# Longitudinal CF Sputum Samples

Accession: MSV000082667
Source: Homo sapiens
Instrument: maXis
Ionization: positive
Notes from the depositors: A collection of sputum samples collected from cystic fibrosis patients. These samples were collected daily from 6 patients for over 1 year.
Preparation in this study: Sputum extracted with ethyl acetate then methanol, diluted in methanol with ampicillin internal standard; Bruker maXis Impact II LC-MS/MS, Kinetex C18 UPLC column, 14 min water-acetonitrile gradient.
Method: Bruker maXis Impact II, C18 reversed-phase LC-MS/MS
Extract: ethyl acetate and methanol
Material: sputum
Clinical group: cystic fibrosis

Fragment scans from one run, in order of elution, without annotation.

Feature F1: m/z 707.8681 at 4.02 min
mz 86.100 intens 10; mz 167.083 intens 9; mz 185.093 intens 10; mz 231.171 intens 26; mz 280.167 intens 9; mz 298.176 intens 12; mz 314.149 intens 9; mz 359.116 intens 9; mz 413.241 intens 10; mz 415.253 intens 100; mz 416.256 intens 16; mz 430.156 intens 11; mz 500.742 intens 14; mz 549.269 intens 11; mz 549.770 intens 9; mz 562.321 intens 23; mz 583.778 intens 31; mz 584.280 intens 21; mz 592.785 intens 22; mz 593.288 intens 15; mz 635.333 intens 12; mz 640.324 intens 34; mz 640.825 intens 30; mz 641.326 intens 13; mz 649.328 intens 16; mz 649.831 intens 14; mz 699.364 intens 9; mz 707.868 intens 67

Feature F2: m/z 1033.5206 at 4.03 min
mz 203.109 intens 7; mz 298.175 intens 7; mz 398.171 intens 13; mz 406.189 intens 13; mz 407.231 intens 8; mz 415.230 intens 11; mz 455.354 intens 7; mz 487.185 intens 7; mz 497.224 intens 9; mz 506.248 intens 7; mz 542.806 intens 7; mz 608.338 intens 8; mz 628.328 intens 36; mz 628.409 intens 12; mz 628.513 intens 7; mz 629.330 intens 13; mz 695.418 intens 7; mz 742.419 intens 10; mz 750.381 intens 10; mz 803.357 intens 16; mz 804.357 intens 11; mz 848.492 intens 10; mz 860.446 intens 9; mz 900.949 intens 7; mz 902.421 intens 24; mz 903.412 intens 17; mz 904.422 intens 10; mz 1033.517 intens 100

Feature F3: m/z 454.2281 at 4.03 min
mz 86.101 intens 23; mz 113.073 intens 13; mz 115.089 intens 14; mz 120.084 intens 8; mz 129.103 intens 12; mz 132.104 intens 22; mz 171.039 intens 7; mz 173.129 intens 13; mz 183.148 intens 11; mz 202.083 intens 25; mz 229.152 intens 55; mz 230.078 intens 100; mz 230.160 intens 18; mz 231.171 intens 17; mz 243.134 intens 9; mz 249.124 intens 13; mz 261.163 intens 8; mz 272.167 intens 13; mz 277.115 intens 14; mz 281.106 intens 8; mz 315.166 intens 21; mz 341.102 intens 8; mz 343.161 intens 78; mz 344.166 intens 11; mz 390.185 intens 9; mz 402.207 intens 8; mz 417.176 intens 8; mz 452.222 intens 7

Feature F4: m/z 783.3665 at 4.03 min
mz 101.073 intens 5; mz 159.097 intens 5; mz 183.150 intens 38; mz 184.153 intens 7; mz 205.097 intens 8; mz 209.090 intens 5; mz 211.144 intens 41; mz 212.146 intens 12; mz 241.081 intens 5; mz 311.203 intens 4; mz 318.180 intens 13; mz 319.187 intens 5; mz 369.139 intens 93; mz 369.228 intens 6; mz 370.144 intens 17; mz 415.232 intens 100; mz 416.235 intens 23; mz 421.165 intens 5; mz 438.207 intens 6; mz 449.161 intens 4; mz 466.192 intens 66; mz 467.194 intens 19; mz 534.249 intens 5; mz 551.285 intens 19; mz 552.291 intens 8; mz 579.272 intens 26; mz 580.274 intens 8; mz 765.355 intens 5

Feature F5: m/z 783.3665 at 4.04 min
mz 101.077 intens 7; mz 183.150 intens 55; mz 184.152 intens 7; mz 188.070 intens 5; mz 205.094 intens 11; mz 211.144 intens 40; mz 212.148 intens 5; mz 241.080 intens 9; mz 254.114 intens 5; mz 318.183 intens 14; mz 339.195 intens 5; mz 341.145 intens 7; mz 351.121 intens 5; mz 352.110 intens 5; mz 369.139 intens 76; mz 370.143 intens 17; mz 415.231 intens 100; mz 416.236 intens 28; mz 421.172 intens 8; mz 438.202 intens 6; mz 466.192 intens 58; mz 467.197 intens 13; mz 526.279 intens 4; mz 543.291 intens 6; mz 551.277 intens 28; mz 552.278 intens 7; mz 579.282 intens 24; mz 580.278 intens 6

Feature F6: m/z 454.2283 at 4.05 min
mz 86.099 intens 22; mz 113.075 intens 12; mz 114.057 intens 17; mz 115.090 intens 10; mz 120.084 intens 37; mz 132.105 intens 18; mz 173.130 intens 20; mz 184.071 intens 16; mz 197.130 intens 25; mz 202.086 intens 27; mz 202.117 intens 9; mz 209.127 intens 10; mz 213.092 intens 8; mz 229.158 intens 70; mz 230.078 intens 100; mz 231.080 intens 11; mz 252.098 intens 9; mz 255.134 intens 12; mz 261.156 intens 10; mz 270.101 intens 8; mz 272.159 intens 19; mz 273.165 intens 8; mz 277.116 intens 11; mz 308.137 intens 9; mz 315.163 intens 20; mz 343.162 intens 54; mz 344.162 intens 12; mz 390.197 intens 10

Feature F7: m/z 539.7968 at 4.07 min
mz 129.105 intens 21; mz 173.129 intens 27; mz 187.145 intens 7; mz 200.138 intens 8; mz 201.125 intens 12; mz 212.105 intens 39; mz 229.154 intens 11; mz 242.149 intens 13; mz 249.125 intens 13; mz 263.139 intens 62; mz 264.144 intens 8; mz 279.145 intens 8; mz 297.155 intens 100; mz 298.159 intens 21; mz 299.166 intens 11; mz 317.186 intens 7; mz 325.149 intens 56; mz 325.186 intens 35; mz 326.154 intens 14; mz 326.188 intens 7; mz 342.209 intens 13; mz 410.237 intens 10; mz 425.243 intens 12; mz 438.234 intens 12; mz 453.242 intens 30; mz 454.244 intens 13; mz 507.248 intens 7; mz 524.277 intens 20

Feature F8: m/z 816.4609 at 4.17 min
mz 159.093 intens 6; mz 272.174 intens 16; mz 287.171 intens 10; mz 297.153 intens 13; mz 298.160 intens 6; mz 300.171 intens 12; mz 315.170 intens 23; mz 388.164 intens 7; mz 400.254 intens 22; mz 410.238 intens 13; mz 428.250 intens 25; mz 429.252 intens 11; mz 483.233 intens 15; mz 501.245 intens 26; mz 502.251 intens 7; mz 517.294 intens 12; mz 568.320 intens 9; mz 586.333 intens 19; mz 587.335 intens 9; mz 596.320 intens 34; mz 597.315 intens 8; mz 614.328 intens 35; mz 615.330 intens 20; mz 699.411 intens 17; mz 709.402 intens 12; mz 727.408 intens 20; mz 728.411 intens 9; mz 816.456 intens 100

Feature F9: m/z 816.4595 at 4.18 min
mz 159.093 intens 12; mz 269.161 intens 9; mz 272.174 intens 35; mz 273.178 intens 16; mz 287.170 intens 12; mz 297.155 intens 30; mz 300.172 intens 37; mz 315.165 intens 29; mz 371.231 intens 11; mz 400.254 intens 10; mz 410.236 intens 11; mz 428.246 intens 44; mz 473.253 intens 9; mz 483.232 intens 19; mz 501.242 intens 35; mz 502.246 intens 10; mz 517.297 intens 17; mz 568.324 intens 10; mz 569.316 intens 10; mz 586.335 intens 13; mz 596.317 intens 46; mz 614.328 intens 41; mz 615.329 intens 21; mz 699.413 intens 11; mz 709.402 intens 13; mz 727.421 intens 20; mz 728.422 intens 12; mz 816.459 intens 100

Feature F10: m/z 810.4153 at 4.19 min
mz 177.104 intens 9; mz 185.099 intens 9; mz 231.171 intens 11; mz 263.138 intens 9; mz 276.135 intens 12; mz 280.162 intens 17; mz 315.134 intens 10; mz 415.256 intens 96; mz 416.255 intens 35; mz 427.246 intens 7; mz 562.319 intens 19; mz 563.339 intens 13; mz 589.495 intens 7; mz 615.989 intens 8; mz 694.831 intens 8; mz 742.366 intens 24; mz 742.864 intens 16; mz 743.358 intens 13; mz 751.420 intens 9; mz 751.883 intens 17; mz 752.380 intens 11; mz 783.850 intens 8; mz 799.996 intens 7; mz 800.913 intens 10; mz 801.404 intens 9; mz 806.437 intens 8; mz 808.403 intens 10; mz 810.413 intens 100

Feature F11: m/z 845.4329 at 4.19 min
mz 229.154 intens 9; mz 272.169 intens 5; mz 276.132 intens 10; mz 332.165 intens 6; mz 347.168 intens 5; mz 415.257 intens 46; mz 416.248 intens 10; mz 509.782 intens 5; mz 562.325 intens 13; mz 563.323 intens 6; mz 615.274 intens 16; mz 616.279 intens 9; mz 715.623 intens 5; mz 750.886 intens 5; mz 759.952 intens 5; mz 773.391 intens 9; mz 777.887 intens 15; mz 778.901 intens 6; mz 780.737 intens 5; mz 786.890 intens 9; mz 787.401 intens 7; mz 837.424 intens 5; mz 841.450 intens 5; mz 843.128 intens 26; mz 843.396 intens 22; mz 843.640 intens 25; mz 843.884 intens 32; mz 845.429 intens 100

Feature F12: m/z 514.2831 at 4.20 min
mz 84.084 intens 39; mz 86.100 intens 59; mz 87.106 intens 43; mz 104.055 intens 49; mz 120.083 intens 81; mz 159.113 intens 41; mz 168.133 intens 47; mz 173.127 intens 77; mz 191.121 intens 44; mz 197.128 intens 96; mz 201.086 intens 70; mz 201.122 intens 39; mz 203.102 intens 66; mz 205.101 intens 49; mz 231.124 intens 54; mz 240.105 intens 39; mz 254.163 intens 100; mz 254.203 intens 42; mz 255.162 intens 59; mz 260.200 intens 42; mz 270.192 intens 41; mz 274.123 intens 39; mz 397.245 intens 55; mz 407.230 intens 48; mz 419.180 intens 43; mz 490.239 intens 53; mz 498.487 intens 42; mz 506.272 intens 55

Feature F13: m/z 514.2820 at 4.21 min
mz 86.101 intens 82; mz 102.057 intens 36; mz 116.074 intens 31; mz 119.085 intens 32; mz 136.076 intens 61; mz 159.095 intens 51; mz 167.083 intens 28; mz 173.133 intens 46; mz 197.132 intens 40; mz 203.104 intens 100; mz 205.121 intens 29; mz 213.082 intens 27; mz 214.157 intens 36; mz 218.114 intens 28; mz 229.153 intens 46; mz 254.160 intens 46; mz 302.156 intens 41; mz 312.155 intens 85; mz 325.203 intens 27; mz 338.139 intens 30; mz 340.954 intens 30; mz 398.142 intens 30; mz 423.259 intens 31; mz 463.270 intens 28; mz 490.234 intens 32; mz 495.001 intens 37; mz 507.722 intens 32; mz 511.277 intens 28

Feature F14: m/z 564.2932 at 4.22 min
mz 84.052 intens 5; mz 120.086 intens 8; mz 130.066 intens 6; mz 144.090 intens 4; mz 159.093 intens 100; mz 160.095 intens 4; mz 187.086 intens 15; mz 187.109 intens 16; mz 188.096 intens 4; mz 215.106 intens 9; mz 223.109 intens 11; mz 229.157 intens 8; mz 263.138 intens 12; mz 276.130 intens 4; mz 277.149 intens 5; mz 335.138 intens 72; mz 336.142 intens 12; mz 352.166 intens 65; mz 356.165 intens 5; mz 361.235 intens 4; mz 401.179 intens 7; mz 407.231 intens 4; mz 429.244 intens 4; mz 522.944 intens 4; mz 560.624 intens 6; mz 561.729 intens 5

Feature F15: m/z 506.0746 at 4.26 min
mz 84.088 intens 17; mz 86.101 intens 22; mz 110.078 intens 14; mz 127.086 intens 13; mz 129.104 intens 65; mz 130.108 intens 13; mz 143.121 intens 17; mz 157.101 intens 14; mz 173.092 intens 19; mz 177.112 intens 13; mz 187.146 intens 100; mz 199.183 intens 29; mz 201.121 intens 14; mz 215.141 intens 40; mz 226.152 intens 19; mz 229.116 intens 12; mz 240.134 intens 37; mz 268.132 intens 17; mz 270.150 intens 19; mz 272.164 intens 13; mz 281.233 intens 12; mz 284.194 intens 27; mz 357.176 intens 17; mz 371.227 intens 20; mz 477.810 intens 28; mz 495.325 intens 20; mz 497.326 intens 18; mz 499.319 intens 14

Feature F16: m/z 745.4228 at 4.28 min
mz 159.091 intens 16; mz 170.060 intens 9; mz 202.084 intens 12; mz 245.187 intens 11; mz 255.148 intens 8; mz 269.161 intens 16; mz 272.175 intens 100; mz 273.179 intens 13; mz 287.171 intens 22; mz 297.155 intens 38; mz 300.171 intens 27; mz 312.171 intens 8; mz 315.167 intens 36; mz 357.191 intens 11; mz 400.254 intens 11; mz 414.210 intens 13; mz 428.246 intens 13; mz 446.260 intens 23; mz 473.250 intens 9; mz 483.233 intens 19; mz 484.229 intens 18; mz 501.245 intens 25; mz 559.342 intens 12; mz 568.323 intens 9; mz 586.330 intens 20; mz 596.316 intens 22; mz 614.327 intens 22; mz 745.422 intens 79

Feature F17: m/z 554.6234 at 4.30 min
mz 120.083 intens 50; mz 129.105 intens 5; mz 165.104 intens 25; mz 184.075 intens 8; mz 185.056 intens 9; mz 186.091 intens 6; mz 229.155 intens 7; mz 230.074 intens 23; mz 248.131 intens 6; mz 259.114 intens 13; mz 263.137 intens 6; mz 276.134 intens 100; mz 277.136 intens 11; mz 279.171 intens 15; mz 298.141 intens 8; mz 343.157 intens 12; mz 387.002 intens 5; mz 388.185 intens 6; mz 389.217 intens 27; mz 428.238 intens 5; mz 433.209 intens 7; mz 491.763 intens 4; mz 513.791 intens 5; mz 517.302 intens 5; mz 519.256 intens 6; mz 536.276 intens 4; mz 537.260 intens 10; mz 543.612 intens 4

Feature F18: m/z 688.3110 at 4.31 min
mz 84.050 intens 10; mz 84.084 intens 8; mz 104.056 intens 21; mz 130.070 intens 9; mz 136.074 intens 12; mz 159.095 intens 100; mz 160.092 intens 9; mz 187.089 intens 16; mz 212.102 intens 13; mz 230.134 intens 8; mz 240.099 intens 42; mz 263.131 intens 10; mz 286.144 intens 8; mz 290.128 intens 33; mz 291.133 intens 14; mz 295.158 intens 14; mz 301.159 intens 38; mz 302.153 intens 13; mz 318.125 intens 16; mz 318.177 intens 15; mz 319.130 intens 12; mz 343.147 intens 19; mz 371.135 intens 54; mz 449.213 intens 9; mz 529.230 intens 18; mz 530.225 intens 8; mz 557.216 intens 52; mz 558.219 intens 12

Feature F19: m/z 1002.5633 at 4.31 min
mz 159.096 intens 6; mz 373.188 intens 11; mz 428.245 intens 13; mz 429.257 intens 8; mz 458.273 intens 5; mz 486.280 intens 10; mz 517.300 intens 16; mz 543.291 intens 11; mz 600.321 intens 5; mz 601.311 intens 7; mz 630.381 intens 10; mz 669.334 intens 12; mz 687.343 intens 18; mz 727.429 intens 5; mz 764.408 intens 4; mz 772.421 intens 5; mz 782.420 intens 38; mz 782.490 intens 5; mz 783.424 intens 23; mz 784.422 intens 8; mz 800.432 intens 27; mz 801.430 intens 13; mz 816.466 intens 9; mz 895.503 intens 11; mz 913.511 intens 21; mz 914.511 intens 15; mz 984.540 intens 5; mz 1002.560 intens 100

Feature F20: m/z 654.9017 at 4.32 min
mz 86.100 intens 8; mz 120.082 intens 9; mz 129.107 intens 8; mz 157.137 intens 7; mz 201.123 intens 9; mz 229.121 intens 45; mz 230.120 intens 14; mz 245.187 intens 8; mz 263.144 intens 7; mz 277.150 intens 7; mz 284.123 intens 8; mz 313.224 intens 6; mz 314.142 intens 7; mz 328.135 intens 7; mz 341.220 intens 9; mz 342.200 intens 100; mz 343.213 intens 9; mz 357.212 intens 7; mz 408.941 intens 6; mz 434.271 intens 8; mz 441.269 intens 17; mz 442.272 intens 12; mz 483.796 intens 13; mz 570.302 intens 8; mz 580.252 intens 7; mz 625.840 intens 7; mz 644.314 intens 7; mz 653.281 intens 12

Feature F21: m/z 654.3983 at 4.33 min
mz 86.101 intens 15; mz 120.081 intens 14; mz 199.182 intens 16; mz 201.124 intens 23; mz 202.120 intens 9; mz 229.118 intens 44; mz 230.116 intens 13; mz 233.182 intens 10; mz 236.110 intens 9; mz 263.127 intens 11; mz 320.173 intens 9; mz 339.166 intens 9; mz 342.200 intens 100; mz 343.207 intens 17; mz 344.209 intens 12; mz 390.203 intens 12; mz 408.701 intens 11; mz 413.274 intens 14; mz 425.259 intens 9; mz 432.776 intens 12; mz 434.265 intens 20; mz 441.273 intens 15; mz 520.347 intens 9; mz 579.286 intens 9; mz 586.289 intens 9; mz 639.508 intens 11; mz 650.816 intens 10; mz 651.813 intens 11

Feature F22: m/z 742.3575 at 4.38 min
mz 215.140 intens 40; mz 226.156 intens 38; mz 229.157 intens 40; mz 242.147 intens 43; mz 246.093 intens 37; mz 408.147 intens 39; mz 523.185 intens 41; mz 525.628 intens 37; mz 564.325 intens 70; mz 600.765 intens 40; mz 610.259 intens 42; mz 615.839 intens 38; mz 635.362 intens 38; mz 645.341 intens 37; mz 677.811 intens 58; mz 690.112 intens 40; mz 723.133 intens 54; mz 725.066 intens 49; mz 730.558 intens 39; mz 730.929 intens 40; mz 732.002 intens 53; mz 733.774 intens 43; mz 734.361 intens 51; mz 738.668 intens 39; mz 739.399 intens 48; mz 739.909 intens 69; mz 740.060 intens 65; mz 742.352 intens 100

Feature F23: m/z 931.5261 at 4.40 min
mz 159.094 intens 27; mz 315.164 intens 20; mz 373.188 intens 82; mz 374.186 intens 18; mz 428.247 intens 25; mz 446.274 intens 12; mz 486.273 intens 67; mz 487.278 intens 13; mz 501.256 intens 13; mz 543.288 intens 17; mz 559.346 intens 35; mz 560.344 intens 19; mz 582.306 intens 21; mz 600.306 intens 16; mz 669.329 intens 24; mz 687.345 intens 38; mz 745.423 intens 31; mz 746.425 intens 17; mz 764.416 intens 20; mz 782.421 intens 90; mz 783.421 intens 41; mz 800.438 intens 30; mz 801.426 intens 17; mz 927.959 intens 14; mz 928.193 intens 31; mz 928.732 intens 29; mz 928.943 intens 15; mz 931.518 intens 100

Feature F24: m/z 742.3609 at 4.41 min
mz 86.098 intens 16; mz 136.077 intens 15; mz 173.127 intens 13; mz 183.153 intens 21; mz 202.083 intens 14; mz 211.141 intens 21; mz 215.139 intens 66; mz 219.134 intens 17; mz 261.163 intens 14; mz 263.118 intens 16; mz 328.219 intens 13; mz 442.685 intens 13; mz 477.230 intens 16; mz 480.176 intens 14; mz 545.959 intens 13; mz 547.160 intens 12; mz 548.305 intens 13; mz 558.089 intens 13; mz 576.325 intens 15; mz 670.087 intens 13; mz 703.757 intens 13; mz 722.540 intens 19; mz 722.757 intens 15; mz 723.151 intens 14; mz 735.261 intens 18; mz 739.715 intens 13; mz 740.360 intens 20; mz 742.360 intens 100

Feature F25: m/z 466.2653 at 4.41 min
mz 86.100 intens 14; mz 132.103 intens 49; mz 159.094 intens 100; mz 159.112 intens 62; mz 160.095 intens 19; mz 171.113 intens 10; mz 173.140 intens 11; mz 187.090 intens 22; mz 187.109 intens 22; mz 201.128 intens 13; mz 202.079 intens 9; mz 255.165 intens 18; mz 270.150 intens 10; mz 272.172 intens 30; mz 284.149 intens 12; mz 286.148 intens 24; mz 287.168 intens 13; mz 297.157 intens 28; mz 300.174 intens 16; mz 315.166 intens 24; mz 315.206 intens 9; mz 342.101 intens 9; mz 370.172 intens 9; mz 373.186 intens 16; mz 387.239 intens 11; mz 414.206 intens 14; mz 427.236 intens 11; mz 458.271 intens 12

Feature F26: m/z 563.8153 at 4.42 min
mz 86.100 intens 71; mz 120.090 intens 65; mz 129.106 intens 46; mz 155.121 intens 49; mz 173.134 intens 60; mz 187.081 intens 57; mz 197.133 intens 57; mz 201.128 intens 69; mz 225.118 intens 57; mz 237.132 intens 45; mz 261.154 intens 43; mz 263.136 intens 64; mz 293.163 intens 43; mz 294.154 intens 49; mz 300.168 intens 42; mz 302.168 intens 68; mz 312.156 intens 100; mz 335.148 intens 38; mz 351.687 intens 44; mz 356.682 intens 54; mz 379.238 intens 98; mz 397.248 intens 63; mz 417.207 intens 39; mz 463.741 intens 45; mz 469.284 intens 42; mz 506.498 intens 41; mz 512.778 intens 39; mz 549.024 intens 40

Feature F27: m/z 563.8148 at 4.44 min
mz 86.099 intens 55; mz 118.089 intens 46; mz 120.083 intens 92; mz 136.075 intens 69; mz 155.122 intens 39; mz 157.137 intens 31; mz 173.130 intens 73; mz 185.092 intens 49; mz 185.167 intens 30; mz 194.131 intens 30; mz 197.126 intens 76; mz 225.122 intens 47; mz 254.167 intens 37; mz 294.144 intens 58; mz 302.168 intens 70; mz 303.098 intens 50; mz 312.152 intens 100; mz 312.198 intens 31; mz 351.701 intens 70; mz 367.233 intens 40; mz 379.230 intens 34; mz 380.243 intens 31; mz 397.247 intens 80; mz 399.743 intens 31; mz 402.192 intens 30; mz 407.225 intens 30; mz 425.237 intens 33; mz 443.204 intens 33

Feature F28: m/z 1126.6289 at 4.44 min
mz 209.116 intens 6; mz 264.169 intens 7; mz 292.112 intens 5; mz 359.027 intens 8; mz 361.942 intens 6; mz 366.254 intens 6; mz 428.212 intens 6; mz 435.291 intens 7; mz 491.289 intens 6; mz 571.255 intens 7; mz 666.256 intens 5; mz 757.406 intens 6; mz 877.496 intens 6; mz 911.285 intens 5; mz 965.139 intens 6; mz 987.037 intens 5; mz 994.284 intens 5; mz 1000.598 intens 5; mz 1016.538 intens 5; mz 1032.574 intens 6; mz 1041.523 intens 7; mz 1063.945 intens 7; mz 1095.346 intens 6; mz 1122.057 intens 7; mz 1124.222 intens 7; mz 1124.291 intens 7; mz 1124.833 intens 8; mz 1126.633 intens 100

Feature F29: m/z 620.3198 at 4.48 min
mz 201.140 intens 15; mz 207.112 intens 63; mz 214.121 intens 17; mz 229.154 intens 28; mz 235.107 intens 76; mz 258.150 intens 13; mz 263.140 intens 19; mz 267.115 intens 12; mz 287.108 intens 14; mz 288.201 intens 17; mz 302.146 intens 100; mz 303.178 intens 14; mz 380.130 intens 13; mz 380.667 intens 14; mz 384.174 intens 13; mz 440.214 intens 15; mz 442.231 intens 14; mz 443.244 intens 16; mz 467.235 intens 12; mz 500.257 intens 16; mz 503.273 intens 15; mz 503.760 intens 12; mz 564.315 intens 38; mz 577.120 intens 12; mz 587.323 intens 17; mz 596.121 intens 14; mz 601.772 intens 14; mz 617.605 intens 14

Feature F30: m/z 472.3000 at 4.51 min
mz 86.101 intens 23; mz 113.060 intens 11; mz 120.084 intens 56; mz 129.103 intens 27; mz 183.156 intens 10; mz 209.088 intens 11; mz 217.097 intens 10; mz 226.121 intens 9; mz 228.133 intens 8; mz 229.153 intens 100; mz 230.150 intens 9; mz 233.164 intens 41; mz 243.142 intens 11; mz 261.160 intens 9; mz 285.146 intens 8; mz 297.198 intens 7; mz 311.976 intens 8; mz 324.206 intens 8; mz 329.134 intens 13; mz 340.203 intens 7; mz 342.218 intens 14; mz 355.853 intens 9; mz 357.127 intens 15; mz 374.146 intens 17; mz 383.241 intens 8; mz 388.710 intens 9; mz 414.211 intens 7; mz 455.298 intens 27

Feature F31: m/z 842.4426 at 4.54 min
mz 120.086 intens 12; mz 144.118 intens 8; mz 159.033 intens 8; mz 276.139 intens 18; mz 279.166 intens 8; mz 392.269 intens 12; mz 423.065 intens 8; mz 431.160 intens 10; mz 508.282 intens 9; mz 508.754 intens 8; mz 510.310 intens 8; mz 511.231 intens 8; mz 553.319 intens 8; mz 698.542 intens 10; mz 703.354 intens 24; mz 710.361 intens 8; mz 713.081 intens 9; mz 718.222 intens 8; mz 746.400 intens 8; mz 759.916 intens 7; mz 760.427 intens 8; mz 760.902 intens 9; mz 780.624 intens 8; mz 782.571 intens 8; mz 833.945 intens 9; mz 838.836 intens 8; mz 840.754 intens 8; mz 842.436 intens 100

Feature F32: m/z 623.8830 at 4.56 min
mz 86.101 intens 6; mz 102.058 intens 4; mz 132.103 intens 6; mz 157.100 intens 4; mz 187.145 intens 42; mz 188.144 intens 5; mz 195.080 intens 4; mz 215.140 intens 11; mz 247.114 intens 6; mz 258.141 intens 5; mz 260.118 intens 4; mz 270.148 intens 6; mz 357.178 intens 6; mz 384.211 intens 4; mz 539.998 intens 4; mz 551.339 intens 5; mz 571.319 intens 5; mz 622.028 intens 100

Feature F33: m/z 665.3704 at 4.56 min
mz 116.079 intens 9; mz 130.056 intens 8; mz 141.102 intens 8; mz 157.047 intens 8; mz 169.106 intens 10; mz 173.130 intens 100; mz 201.125 intens 30; mz 202.125 intens 9; mz 212.102 intens 13; mz 232.112 intens 10; mz 288.163 intens 9; mz 318.178 intens 10; mz 355.232 intens 9; mz 370.233 intens 12; mz 375.169 intens 9; mz 410.265 intens 9; mz 426.235 intens 10; mz 428.284 intens 46; mz 443.254 intens 9; mz 508.775 intens 9; mz 545.268 intens 9; mz 587.318 intens 9; mz 589.315 intens 11; mz 591.347 intens 23; mz 592.354 intens 25; mz 644.207 intens 9; mz 660.026 intens 13; mz 665.370 intens 14

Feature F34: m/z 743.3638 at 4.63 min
mz 86.100 intens 11; mz 129.105 intens 20; mz 201.071 intens 15; mz 215.138 intens 11; mz 229.150 intens 9; mz 245.132 intens 14; mz 246.087 intens 27; mz 333.119 intens 17; mz 334.134 intens 8; mz 344.193 intens 8; mz 434.179 intens 11; mz 435.175 intens 18; mz 436.166 intens 9; mz 462.185 intens 9; mz 480.188 intens 15; mz 562.245 intens 12; mz 564.320 intens 27; mz 565.310 intens 10; mz 579.258 intens 10; mz 620.839 intens 8; mz 672.657 intens 9; mz 677.333 intens 16; mz 723.557 intens 9; mz 733.858 intens 15; mz 734.851 intens 13; mz 735.332 intens 9; mz 741.152 intens 8; mz 743.361 intens 100

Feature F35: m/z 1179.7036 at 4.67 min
mz 138.097 intens 9; mz 253.098 intens 7; mz 339.306 intens 6; mz 380.247 intens 6; mz 441.268 intens 6; mz 442.260 intens 26; mz 443.268 intens 12; mz 630.862 intens 7; mz 665.878 intens 8; mz 710.448 intens 8; mz 721.438 intens 6; mz 738.436 intens 31; mz 739.436 intens 35; mz 740.430 intens 19; mz 785.284 intens 8; mz 835.504 intens 8; mz 860.353 intens 8; mz 894.901 intens 7; mz 953.513 intens 10; mz 964.454 intens 7; mz 971.053 intens 8; mz 975.380 intens 9; mz 989.238 intens 12; mz 1029.826 intens 6; mz 1047.906 intens 6; mz 1119.186 intens 7; mz 1175.337 intens 6; mz 1179.690 intens 100

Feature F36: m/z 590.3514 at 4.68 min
mz 86.102 intens 16; mz 102.058 intens 12; mz 133.087 intens 15; mz 177.084 intens 12; mz 200.138 intens 13; mz 201.124 intens 58; mz 212.102 intens 28; mz 229.119 intens 100; mz 230.126 intens 17; mz 231.167 intens 11; mz 280.169 intens 15; mz 297.198 intens 12; mz 298.171 intens 27; mz 313.219 intens 12; mz 314.202 intens 17; mz 325.185 intens 40; mz 342.204 intens 86; mz 343.196 intens 32; mz 345.205 intens 10; mz 351.193 intens 12; mz 425.240 intens 14; mz 441.271 intens 24; mz 442.268 intens 65; mz 442.444 intens 10; mz 443.266 intens 26; mz 443.706 intens 11; mz 509.272 intens 13; mz 555.348 intens 17

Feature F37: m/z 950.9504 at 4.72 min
mz 114.897 intens 6; mz 207.021 intens 6; mz 276.120 intens 7; mz 434.192 intens 13; mz 601.824 intens 8; mz 614.347 intens 6; mz 679.228 intens 7; mz 717.883 intens 6; mz 730.411 intens 10; mz 769.882 intens 7; mz 779.115 intens 8; mz 784.318 intens 8; mz 785.510 intens 9; mz 802.788 intens 7; mz 840.324 intens 7; mz 843.887 intens 13; mz 853.903 intens 8; mz 863.396 intens 8; mz 868.442 intens 7; mz 877.441 intens 6; mz 890.221 intens 6; mz 898.942 intens 9; mz 915.055 intens 7; mz 919.090 intens 9; mz 947.381 intens 6; mz 948.467 intens 15; mz 949.426 intens 14; mz 950.951 intens 100

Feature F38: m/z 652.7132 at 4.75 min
mz 86.102 intens 11; mz 133.087 intens 24; mz 155.071 intens 10; mz 159.096 intens 23; mz 166.086 intens 19; mz 177.115 intens 19; mz 214.142 intens 9; mz 215.126 intens 16; mz 229.155 intens 100; mz 230.158 intens 24; mz 325.193 intens 12; mz 359.175 intens 13; mz 372.157 intens 15; mz 384.246 intens 10; mz 428.262 intens 11; mz 441.762 intens 11; mz 442.256 intens 13; mz 443.272 intens 15; mz 472.165 intens 9; mz 500.814 intens 10; mz 560.044 intens 13; mz 571.326 intens 22; mz 572.344 intens 11; mz 572.801 intens 14; mz 605.137 intens 10; mz 623.787 intens 12; mz 650.312 intens 10; mz 652.714 intens 10

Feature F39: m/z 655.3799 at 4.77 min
mz 109.051 intens 16; mz 120.082 intens 40; mz 133.092 intens 18; mz 159.093 intens 30; mz 212.104 intens 23; mz 228.138 intens 18; mz 229.156 intens 100; mz 230.154 intens 19; mz 231.167 intens 18; mz 243.131 intens 27; mz 246.094 intens 70; mz 325.192 intens 33; mz 329.179 intens 19; mz 341.220 intens 39; mz 345.154 intens 20; mz 359.171 intens 66; mz 410.700 intens 16; mz 425.234 intens 26; mz 440.283 intens 15; mz 442.266 intens 89; mz 443.264 intens 21; mz 470.217 intens 21; mz 472.267 intens 36; mz 474.207 intens 16; mz 571.320 intens 43; mz 572.794 intens 17; mz 608.672 intens 16; mz 622.368 intens 25

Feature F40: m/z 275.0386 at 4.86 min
mz 123.001 intens 16; mz 124.011 intens 9; mz 124.999 intens 8; mz 128.067 intens 7; mz 129.068 intens 4; mz 132.964 intens 8; mz 134.960 intens 5; mz 158.977 intens 100; mz 160.974 intens 56

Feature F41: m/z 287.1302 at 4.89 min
mz 127.039 intens 6; mz 161.084 intens 7; mz 165.071 intens 98; mz 166.080 intens 100; mz 166.195 intens 8; mz 167.086 intens 11; mz 168.083 intens 4; mz 169.071 intens 7; mz 184.097 intens 6; mz 190.962 intens 5; mz 199.029 intens 5; mz 201.047 intens 62; mz 202.052 intens 6; mz 203.044 intens 17; mz 204.053 intens 5

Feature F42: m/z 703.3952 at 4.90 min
mz 86.105 intens 10; mz 102.061 intens 9; mz 120.087 intens 8; mz 159.075 intens 12; mz 170.094 intens 11; mz 174.092 intens 10; mz 201.119 intens 9; mz 202.086 intens 12; mz 214.113 intens 8; mz 216.147 intens 8; mz 218.098 intens 11; mz 218.147 intens 8; mz 229.154 intens 100; mz 230.165 intens 12; mz 243.134 intens 71; mz 246.100 intens 24; mz 261.144 intens 19; mz 300.187 intens 9; mz 342.199 intens 8; mz 345.176 intens 8; mz 356.214 intens 9; mz 374.229 intens 21; mz 516.780 intens 11; mz 579.292 intens 9; mz 618.307 intens 12; mz 618.350 intens 9; mz 657.336 intens 12; mz 691.365 intens 13

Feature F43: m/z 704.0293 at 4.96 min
mz 86.098 intens 15; mz 120.084 intens 57; mz 174.087 intens 36; mz 184.075 intens 29; mz 202.083 intens 44; mz 219.145 intens 15; mz 229.155 intens 52; mz 331.139 intens 38; mz 349.150 intens 100; mz 350.154 intens 24; mz 361.188 intens 14; mz 448.226 intens 24; mz 517.312 intens 12; mz 611.798 intens 14; mz 612.307 intens 23; mz 620.547 intens 12; mz 622.346 intens 13; mz 636.664 intens 31; mz 637.324 intens 17; mz 657.351 intens 14; mz 660.341 intens 15; mz 668.329 intens 12; mz 697.686 intens 17; mz 698.025 intens 18; mz 698.352 intens 28; mz 698.682 intens 13; mz 699.721 intens 12; mz 704.028 intens 96

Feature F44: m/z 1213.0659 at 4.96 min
mz 129.076 intens 8; mz 181.083 intens 6; mz 187.140 intens 7; mz 204.087 intens 10; mz 215.140 intens 8; mz 233.170 intens 7; mz 275.038 intens 100; mz 276.042 intens 31; mz 277.035 intens 65; mz 278.040 intens 15; mz 291.193 intens 8; mz 292.063 intens 18; mz 292.121 intens 6; mz 294.078 intens 10; mz 359.181 intens 6; mz 528.195 intens 6; mz 922.005 intens 35; mz 923.003 intens 8; mz 944.009 intens 6; mz 959.807 intens 7; mz 980.488 intens 7; mz 1003.058 intens 7; mz 1128.151 intens 7; mz 1150.152 intens 7; mz 1174.716 intens 9; mz 1195.244 intens 8; mz 1210.897 intens 7; mz 1211.125 intens 8

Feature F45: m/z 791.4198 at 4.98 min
mz 129.105 intens 10; mz 136.081 intens 10; mz 170.135 intens 10; mz 182.078 intens 11; mz 185.097 intens 11; mz 213.087 intens 11; mz 221.112 intens 9; mz 352.312 intens 11; mz 437.728 intens 10; mz 455.220 intens 11; mz 603.540 intens 18; mz 605.552 intens 100; mz 606.551 intens 25; mz 607.547 intens 22; mz 628.351 intens 10; mz 670.875 intens 13; mz 686.034 intens 10; mz 693.636 intens 9; mz 732.774 intens 10; mz 736.370 intens 12; mz 740.634 intens 10; mz 776.152 intens 11; mz 778.449 intens 13; mz 782.413 intens 10; mz 786.910 intens 9; mz 787.656 intens 20; mz 789.423 intens 22; mz 791.421 intens 90

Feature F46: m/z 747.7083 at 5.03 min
mz 104.056 intens 20; mz 201.072 intens 16; mz 229.065 intens 18; mz 246.089 intens 36; mz 247.093 intens 7; mz 333.120 intens 29; mz 349.152 intens 14; mz 434.184 intens 7; mz 435.169 intens 14; mz 448.219 intens 8; mz 452.201 intens 12; mz 462.177 intens 15; mz 463.171 intens 8; mz 480.194 intens 17; mz 579.261 intens 8; mz 586.823 intens 7; mz 605.546 intens 11; mz 660.354 intens 18; mz 660.861 intens 17; mz 703.371 intens 21; mz 704.043 intens 7; mz 704.368 intens 11; mz 716.889 intens 9; mz 741.378 intens 13; mz 741.703 intens 15; mz 742.034 intens 28; mz 742.364 intens 13; mz 747.706 intens 100

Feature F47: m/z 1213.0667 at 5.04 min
mz 104.107 intens 4; mz 129.068 intens 5; mz 139.062 intens 5; mz 167.050 intens 5; mz 184.060 intens 7; mz 274.706 intens 5; mz 275.039 intens 100; mz 276.044 intens 27; mz 277.036 intens 80; mz 278.041 intens 6; mz 279.039 intens 7; mz 279.983 intens 4; mz 294.059 intens 5; mz 354.174 intens 5; mz 821.484 intens 6; mz 922.010 intens 27; mz 923.023 intens 9; mz 924.003 intens 4; mz 989.382 intens 7; mz 994.691 intens 5; mz 1019.967 intens 4; mz 1020.212 intens 4; mz 1023.728 intens 6; mz 1071.679 intens 5; mz 1076.984 intens 5; mz 1090.788 intens 4; mz 1171.848 intens 4; mz 1191.630 intens 4

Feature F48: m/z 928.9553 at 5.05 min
mz 262.121 intens 6; mz 288.201 intens 8; mz 292.058 intens 6; mz 306.069 intens 4; mz 313.147 intens 5; mz 345.196 intens 9; mz 373.188 intens 8; mz 399.246 intens 5; mz 483.288 intens 4; mz 504.229 intens 9; mz 509.260 intens 5; mz 564.325 intens 9; mz 565.313 intens 6; mz 596.364 intens 5; mz 664.706 intens 5; mz 827.977 intens 6; mz 839.110 intens 6; mz 840.945 intens 4; mz 843.137 intens 6; mz 854.412 intens 4; mz 864.895 intens 5; mz 877.822 intens 7; mz 879.229 intens 5; mz 890.302 intens 5; mz 899.997 intens 5; mz 917.719 intens 4; mz 925.457 intens 5; mz 928.952 intens 100

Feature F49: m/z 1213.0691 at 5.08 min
mz 275.039 intens 100; mz 276.042 intens 16; mz 277.035 intens 67; mz 278.038 intens 11; mz 292.070 intens 9; mz 294.064 intens 14; mz 922.012 intens 18

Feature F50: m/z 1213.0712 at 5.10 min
mz 275.038 intens 100; mz 276.040 intens 11; mz 277.035 intens 53; mz 278.040 intens 11; mz 279.036 intens 7; mz 292.064 intens 6; mz 922.007 intens 22; mz 923.021 intens 4

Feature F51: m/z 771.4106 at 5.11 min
mz 138.083 intens 6; mz 184.078 intens 9; mz 185.080 intens 9; mz 200.194 intens 8; mz 201.117 intens 11; mz 230.067 intens 6; mz 276.034 intens 7; mz 403.184 intens 6; mz 438.682 intens 6; mz 454.254 intens 6; mz 587.530 intens 7; mz 603.685 intens 8; mz 604.008 intens 6; mz 607.804 intens 6; mz 627.520 intens 6; mz 628.539 intens 6; mz 630.329 intens 8; mz 630.576 intens 7; mz 671.324 intens 6; mz 689.372 intens 7; mz 696.385 intens 7; mz 710.515 intens 6; mz 728.357 intens 6; mz 739.878 intens 7; mz 764.442 intens 9; mz 769.083 intens 7; mz 769.426 intens 8; mz 771.406 intens 100
